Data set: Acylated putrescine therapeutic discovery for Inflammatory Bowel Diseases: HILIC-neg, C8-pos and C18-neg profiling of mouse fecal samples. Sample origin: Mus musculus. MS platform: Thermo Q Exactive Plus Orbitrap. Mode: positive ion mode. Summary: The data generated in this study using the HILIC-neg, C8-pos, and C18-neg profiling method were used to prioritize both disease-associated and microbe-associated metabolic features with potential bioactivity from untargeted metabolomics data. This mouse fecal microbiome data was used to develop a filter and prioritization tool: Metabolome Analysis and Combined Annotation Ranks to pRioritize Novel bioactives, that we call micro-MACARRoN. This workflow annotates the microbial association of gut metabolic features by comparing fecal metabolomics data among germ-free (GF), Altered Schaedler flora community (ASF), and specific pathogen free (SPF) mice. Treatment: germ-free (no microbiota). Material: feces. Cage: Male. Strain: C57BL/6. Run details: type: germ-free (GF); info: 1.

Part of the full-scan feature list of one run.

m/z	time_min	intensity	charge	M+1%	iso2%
543.343	4.76	5.8e6	1	36	7
528.312	4.76	1.8e6	1	33	8
337.201	4.76	1.7e6	1	19	-
502.316	4.77	5.1e7	1	33	6
485.290	4.77	2.8e7	1	32	7
507.271	4.77	4.6e6	1	35	7
556.442	4.77	1.6e6	1	30	-
424.363	4.78	3.8e6	1	24	-
468.389	4.78	3.6e6	1	30	5
512.416	4.78	2.5e6	1	30	6
380.337	4.78	2.3e6	1	24	-
351.250	4.78	1.2e6	1	25	4
358.368	4.80	1.1e7	1	24	-
236.071	4.84	1.0e7	-	-	-
352.321	4.87	3.7e6	1	24	3
374.303	4.87	1.9e6	1	23	3
496.340	4.88	6.9e7	1	27	5
518.322	4.88	7.6e6	1	25	4
346.271	4.88	4.4e6	1	21	-
324.290	4.88	8.9e6	1	22	2
454.293	4.90	2.2e6	1	25	5
339.250	4.94	3.4e6	1	21	-
420.332	4.97	4.6e6	1	23	-
317.269	4.97	4.4e6	1	19	3
299.258	4.97	2.7e6	1	21	-
387.330	4.97	2.0e6	-	-	-
775.600	4.97	1.3e6	1	54	-
377.266	4.97	1.4e8	-	-	-
734.574	4.97	5.0e6	-	-	-
379.272	4.97	4.2e6	-	-	-
738.532	4.97	1.3e6	-	-	-
733.577	4.97	1.2e6	-	-	-
372.311	4.98	4.6e7	1	25	3
263.237	4.98	4.9e7	1	19	2
412.322	4.98	2.8e6	1	22	-
731.543	4.98	1.7e6	1	40	-
281.247	4.98	1.5e6	1	20	-
355.284	4.99	1.3e8	1	23	3
337.274	4.99	4.7e7	1	22	3
378.269	4.99	3.4e7	-	-	-
245.226	4.99	1.4e7	1	19	2
386.326	4.99	8.6e6	-	-	-
739.529	4.99	5.4e6	1	44	11
398.307	4.99	4.8e6	-	-	-
336.326	4.99	2.8e6	1	26	5
735.577	4.99	2.5e6	1	24	-
397.311	4.99	1.3e6	-	-	-
439.236	4.99	1.2e6	1	28	-
394.352	4.99	1.5e6	-	-	-
421.273	5.00	1.3e6	1	27	-
393.240	5.00	3.9e6	1	26	-
401.266	5.00	1.5e6	1	43	78
482.405	5.00	1.4e6	1	35	-
438.379	5.01	2.0e6	1	27	5
300.290	5.04	1.4e6	1	23	-
522.356	5.05	1.8e7	1	29	5
544.337	5.05	1.4e6	1	31	9
296.258	5.07	2.8e6	1	21	3
480.308	5.07	1.2e6	1	27	-
469.346	5.08	1.3e6	1	28	4
256.263	5.09	4.2e7	1	17	1
278.245	5.09	5.7e6	1	18	2
491.328	5.10	1.4e6	1	30	6
236.072	5.10	8.6e6	-	-	-
510.356	5.16	5.3e7	1	27	5
532.338	5.16	4.4e6	1	26	5
566.349	5.16	4.1e6	1	33	-
480.345	5.19	8.6e6	1	25	-
379.262	5.19	1.2e6	1	23	-
727.600	5.19	2.1e6	1	38	-
700.589	5.19	1.4e6	1	49	-
388.322	5.20	4.1e6	1	22	-
387.326	5.20	1.2e6	-	-	-
373.311	5.20	2.3e6	-	-	-
421.253	5.20	1.4e6	-	-	-
482.361	5.20	1.2e6	1	38	-
362.326	5.20	8.4e6	1	22	-
374.307	5.20	8.3e6	-	-	-
429.252	5.20	1.6e6	-	-	-
331.301	5.22	4.2e6	-	-	-
438.298	5.22	7.2e6	1	24	-
375.310	5.22	2.0e6	-	-	-
686.574	5.23	3.9e7	1	39	-
685.577	5.23	9.0e6	-	-	-
745.514	5.23	5.2e6	1	54	19
370.244	5.23	1.9e6	-	-	-
326.306	5.23	1.7e6	-	-	-
759.529	5.23	1.6e6	1	54	-
762.504	5.24	1.5e6	-	-	-
689.583	5.24	1.3e6	-	-	-
331.284	5.25	2.4e9	1	20	2
313.274	5.25	1.4e9	1	20	2
348.311	5.25	6.2e8	1	21	2
353.266	5.25	4.1e8	1	21	3
683.543	5.25	1.5e8	1	41	10
239.237	5.25	9.3e7	1	17	2
257.247	5.25	3.8e7	1	20	-
691.529	5.25	3.4e7	1	41	9
221.226	5.25	1.4e7	1	14	-
515.396	5.25	1.3e7	2	60	-
271.263	5.25	1.0e7	1	21	-
690.532	5.25	7.6e6	-	-	-
369.240	5.25	7.5e6	-	-	-
681.036	5.25	6.2e6	2	60	-
526.314	5.25	3.3e6	1	33	-
1037.772	5.25	2.1e6	1	68	-
637.305	5.25	1.6e6	-	-	-
655.335	5.25	1.3e6	-	-	-
685.028	5.25	1.4e6	-	-	-
709.510	5.25	1.3e6	2	81	-
680.535	5.26	7.0e6	-	-	-
314.258	5.26	2.0e6	-	-	-
654.332	5.27	2.9e6	-	-	-
651.536	5.27	1.6e6	-	-	-
713.510	5.28	6.1e6	1	48	-
415.237	5.28	3.3e6	-	-	-
640.442	5.28	1.5e6	-	-	-
429.373	5.28	1.5e6	-	-	-
353.289	5.29	1.7e6	-	-	-
712.514	5.29	1.6e6	-	-	-
282.279	5.29	1.3e6	-	-	-
688.579	5.29	4.0e6	-	-	-
700.589	5.30	1.4e6	-	-	-
357.280	5.31	1.6e6	-	-	-
388.323	5.32	4.1e6	1	22	-
421.253	5.32	1.2e6	1	31	-
712.590	5.33	5.4e6	1	40	12
247.242	5.33	1.3e6	1	22	-
357.300	5.34	5.8e7	1	23	3
339.289	5.34	2.1e7	1	22	3
265.252	5.34	8.1e6	1	22	2
374.326	5.34	7.3e6	1	29	3
709.560	5.34	7.3e6	1	43	-
388.341	5.35	1.5e6	1	25	-
379.282	5.36	2.2e7	1	25	-
346.274	5.36	5.2e6	1	23	5
566.348	5.36	1.5e6	-	-	-
717.545	5.37	3.8e6	1	42	11
464.313	5.37	2.5e6	1	26	-
322.274	5.39	6.9e6	1	23	3
599.435	5.39	3.6e6	1	38	9
327.229	5.39	2.3e6	1	26	-
713.511	5.39	1.3e6	-	-	-
298.274	5.40	6.1e6	1	22	-
303.229	5.40	3.0e6	1	18	3
379.263	5.40	3.0e6	1	23	-
319.194	5.40	2.9e6	-	-	-
621.417	5.40	2.4e6	1	40	-
605.452	5.40	1.5e6	1	41	-
325.211	5.41	4.9e6	1	18	3
428.316	5.41	1.8e6	1	31	5
336.326	5.42	1.3e6	1	28	-
363.253	5.43	9.6e6	1	24	-
256.263	5.43	3.1e6	-	-	-
524.371	5.45	5.7e7	1	30	5
546.353	5.45	7.4e6	1	29	6
482.324	5.46	1.2e7	1	25	5
566.349	5.48	1.3e6	-	-	-
408.309	5.54	5.5e6	1	23	-
417.369	5.54	1.5e6	1	25	4
367.282	5.56	2.2e7	1	22	3
345.300	5.56	1.0e7	1	23	3
362.326	5.56	4.3e6	1	23	-
580.364	5.56	1.3e6	1	36	-
383.256	5.56	1.2e6	1	22	7
327.289	5.56	4.1e6	1	23	3
550.387	5.60	1.9e6	1	28	-
301.211	5.63	1.8e6	1	19	-
551.435	5.63	1.7e6	1	36	7
363.182	5.63	1.3e6	1	23	-
295.194	5.63	1.2e6	1	17	-
236.072	5.66	9.0e6	1	11	5
228.196	5.67	7.7e6	1	16	-
337.271	5.67	2.8e6	-	-	-
244.191	5.67	2.1e6	1	17	-
242.211	5.67	2.0e6	1	16	-
417.369	5.68	1.9e6	1	27	-
317.305	5.68	1.5e6	1	21	-
408.309	5.69	4.5e6	1	25	4
339.287	5.69	4.3e6	1	22	3
284.295	5.70	5.9e7	1	19	2
497.377	5.70	1.7e6	1	33	4
306.277	5.70	8.5e6	1	20	-
519.360	5.70	1.9e6	1	33	6
567.583	5.70	1.7e6	1	38	9
315.337	5.70	1.7e6	1	24	3
589.565	5.70	1.5e6	1	41	9
406.329	5.71	1.3e6	1	28	-
338.342	5.71	1.7e6	1	23	4
384.347	5.71	1.3e6	-	-	-
594.380	5.76	2.7e6	1	33	8
327.227	5.79	2.5e6	1	21	3
603.466	5.80	1.4e6	1	41	10
321.210	5.80	1.4e6	1	18	-
625.448	5.80	1.2e6	1	47	-
407.293	5.81	2.3e6	1	23	-
711.575	5.81	1.2e6	1	44	14
402.338	5.82	9.9e6	1	22	-
466.329	5.82	5.4e6	1	22	-
401.343	5.82	2.4e6	-	-	-
449.285	5.82	1.4e6	1	27	-
765.603	5.82	1.3e6	1	45	-
416.354	5.83	4.1e6	-	-	-
783.663	5.83	1.8e6	1	61	-
311.314	5.85	1.4e6	-	-	-
385.311	5.85	1.7e6	-	-	-
801.576	5.86	4.1e6	-	-	-
360.300	5.86	1.8e6	-	-	-
1037.828	5.86	1.2e6	-	-	-
381.297	5.86	2.8e8	-	-	-
377.346	5.86	1.4e8	-	-	-
740.610	5.86	5.4e7	1	23	-
742.637	5.86	3.9e7	1	44	11
249.258	5.86	8.0e6	-	-	-
397.272	5.86	7.2e6	-	-	-
769.574	5.86	4.3e6	-	-	-
468.345	5.86	1.3e6	-	-	-
736.598	5.86	3.8e6	-	-	-
379.352	5.86	2.4e6	-	-	-
707.600	5.86	1.3e6	-	-	-
747.592	5.87	1.9e7	1	44	14
285.279	5.87	1.6e7	1	23	-
310.310	5.87	6.3e6	-	-	-
746.595	5.87	4.0e6	-	-	-
359.316	5.87	1.4e9	1	23	3
376.342	5.87	6.3e8	-	-	-
341.305	5.87	5.6e8	1	22	3
739.606	5.87	1.1e8	-	-	-
382.301	5.87	6.4e7	1	14	2
267.268	5.87	4.6e7	1	21	3
299.295	5.87	5.4e6	1	20	-
398.274	5.87	1.7e6	-	-	-
737.099	5.88	5.3e6	2	45	-
557.444	5.88	3.9e6	2	87	-
802.580	5.88	1.9e6	-	-	-
770.577	5.88	1.8e6	1	25	-
344.314	5.88	1.7e6	-	-	-
250.261	5.89	2.3e6	-	-	-
378.348	5.89	1.9e7	-	-	-
390.358	5.91	1.2e7	-	-	-
741.641	5.91	8.1e6	-	-	-
368.425	5.92	1.5e6	-	-	-
391.361	5.93	3.0e6	-	-	-
443.269	5.93	2.5e6	-	-	-
359.346	5.93	1.5e6	-	-	-
756.653	5.94	1.6e6	-	-	-
449.285	5.95	1.2e6	-	-	-
460.415	5.97	3.1e6	1	33	-
594.380	6.00	2.7e6	-	-	-
422.327	6.05	1.5e6	1	28	-
391.284	6.05	1.6e7	1	26	4
413.266	6.06	5.1e6	1	26	4
336.326	6.07	3.6e6	1	23	3
358.308	6.07	1.5e6	-	-	-
369.352	6.13	4.9e6	1	28	4
371.316	6.15	2.4e6	1	24	3
463.319	6.21	1.8e6	1	36	5
395.314	6.21	1.5e6	1	26	5
353.266	6.29	4.7e6	-	-	-
326.306	6.29	1.2e6	1	22	-
309.279	6.30	1.3e6	1	22	-
427.357	6.32	1.9e6	1	32	-
365.303	6.34	2.3e6	1	24	-
367.319	6.35	1.3e7	1	23	3
345.337	6.35	4.3e6	1	22	3
362.363	6.35	2.1e6	1	25	3
312.326	6.38	3.9e6	1	20	2
592.458	6.45	2.0e6	1	36	8
597.413	6.45	5.9e6	1	37	8
395.367	6.46	1.3e6	1	31	-
451.355	6.47	1.7e6	1	31	-
429.373	6.47	5.0e6	1	30	5
376.298	6.49	2.2e6	1	28	-
573.406	6.50	1.6e6	1	35	-
321.315	6.51	2.1e6	1	24	-
338.342	6.51	2.3e8	1	24	3
360.324	6.51	3.9e7	1	25	3
675.676	6.51	2.0e7	1	47	13
369.384	6.51	1.5e7	1	25	3
701.619	6.51	1.0e7	1	49	14
697.658	6.51	7.7e6	1	46	12
551.424	6.51	2.7e6	1	42	6
723.601	6.51	1.2e6	1	57	-
746.663	6.53	4.5e6	1	54	-
681.651	6.53	2.2e6	1	39	11
622.445	6.55	6.2e7	1	34	7
409.329	6.55	2.9e7	1	24	3
387.347	6.55	1.9e7	1	26	4
404.374	6.55	1.3e7	1	26	-
488.446	6.55	6.0e6	1	33	7
369.336	6.55	5.3e6	1	23	4
644.426	6.55	2.7e6	1	33	7
795.669	6.55	2.2e6	1	49	14
418.389	6.55	1.5e6	1	25	-
425.303	6.55	1.4e6	1	26	7
585.413	6.60	9.4e6	1	37	8
580.458	6.60	4.8e6	1	38	8
383.367	6.60	3.4e6	1	33	-
597.413	6.63	3.5e6	1	40	-
592.458	6.64	1.4e6	1	41	-
419.316	6.66	6.8e6	1	28	5
441.298	6.66	3.1e6	1	29	5
512.505	6.71	2.5e6	1	36	7
587.429	6.78	1.6e6	1	39	9
594.474	6.83	1.4e7	1	39	9
397.383	6.83	1.1e7	1	32	5
599.429	6.84	2.6e7	1	37	8
812.511	6.84	1.7e6	1	52	18
568.428	6.84	1.6e6	-	-	-
615.403	6.84	1.5e6	1	43	11
551.426	6.92	2.0e6	1	42	10
596.489	7.01	2.0e6	1	41	9
601.444	7.02	6.2e6	1	40	9
390.394	7.04	1.6e6	1	24	4
439.394	7.04	1.6e6	1	34	-
479.386	7.04	1.4e6	1	31	-
373.368	7.04	2.3e6	1	24	4
395.350	7.05	7.1e6	1	26	3
340.358	7.06	7.2e6	1	23	3
362.340	7.07	1.3e6	1	26	-
516.478	7.11	1.8e6	1	36	7
421.365	7.15	2.3e6	1	29	-
366.373	7.15	4.0e6	1	26	4
388.355	7.17	1.3e6	1	28	-
385.347	7.20	2.1e6	1	30	-
437.360	7.21	5.6e6	1	27	4
540.536	7.21	2.4e6	1	39	8
432.405	7.21	1.9e6	1	26	-
415.378	7.21	1.8e6	1	29	-
429.373	7.27	4.6e6	1	31	5
469.366	7.27	2.9e6	1	35	5
411.363	7.34	8.3e6	1	32	5
433.345	7.34	2.0e6	1	32	6
604.457	7.38	1.3e6	3	98	-
399.362	7.46	2.0e7	1	30	5
421.344	7.46	3.3e6	1	32	5
531.408	7.49	2.8e6	1	32	5
237.075	7.49	1.2e6	-	-	-
551.425	7.53	1.5e6	1	43	9
451.376	7.53	1.3e6	-	-	-
433.344	7.54	2.5e6	1	31	4
623.804	7.54	1.8e6	3	104	-
411.362	7.54	1.6e7	1	31	5
409.383	7.54	1.3e6	1	33	8
569.434	7.56	1.4e6	1	41	10
672.836	7.63	1.2e6	1	13	-
643.820	7.68	1.2e6	-	-	-
740.522	7.68	1.7e6	1	48	12
734.578	7.70	7.2e6	1	46	11
756.560	7.70	6.0e6	1	46	11
643.151	7.70	1.7e6	3	114	-
423.381	7.70	1.3e6	1	27	-
568.567	7.71	5.1e6	1	41	9
368.389	7.71	1.3e6	-	-	-
416.365	7.71	2.0e6	1	43	9
413.378	7.73	5.2e7	1	32	5
435.360	7.73	8.3e6	1	31	5
444.420	7.73	1.3e6	1	35	-
449.397	7.78	1.2e6	1	28	-
677.508	7.82	1.3e6	-	-	-
662.499	7.84	1.8e6	3	115	-
465.392	7.84	4.5e6	1	29	5
443.410	7.84	1.6e6	-	-	-
460.436	7.85	2.1e6	1	30	6
663.167	7.87	1.2e6	1	7	-
716.523	7.89	3.3e6	1	43	10
721.586	7.91	1.3e6	1	41	10
711.196	7.91	1.2e6	3	114	-
397.383	7.92	9.0e6	1	33	5
576.499	7.92	3.0e6	-	-	-
430.380	7.93	9.4e6	-	-	-
429.373	7.93	5.8e6	-	-	-
431.387	7.93	4.7e6	1	25	-
580.530	7.93	2.3e6	1	38	9
445.368	7.93	1.6e6	1	35	-
716.567	7.94	6.5e6	1	44	-
698.557	7.94	1.7e6	1	44	11
738.549	7.94	3.3e6	1	46	-
696.521	7.95	1.3e6	3	113	-
681.845	7.95	1.9e6	-	-	-
682.180	7.97	2.3e6	1	12	-
682.514	8.00	1.5e6	-	-	-
730.542	8.01	1.4e6	1	44	-
685.625	8.03	3.9e6	1	50	11
780.554	8.03	1.6e6	1	50	14
716.203	8.08	1.2e6	3	74	-
444.420	8.11	1.4e6	1	34	7
427.394	8.11	1.3e6	1	34	6
963.602	8.12	1.4e6	1	55	20
701.862	8.12	1.4e6	-	-	-
958.647	8.12	1.5e6	1	55	20
409.383	8.12	1.3e6	1	34	-
701.193	8.12	1.8e6	3	123	-
718.583	8.13	2.0e6	1	47	11
740.565	8.13	1.8e6	1	46	13
596.598	8.16	1.3e7	1	41	9
437.376	8.17	1.2e6	1	35	-
852.560	8.17	1.5e6	1	44	13
575.504	8.17	1.4e6	-	-	-
706.539	8.21	1.4e6	-	-	-
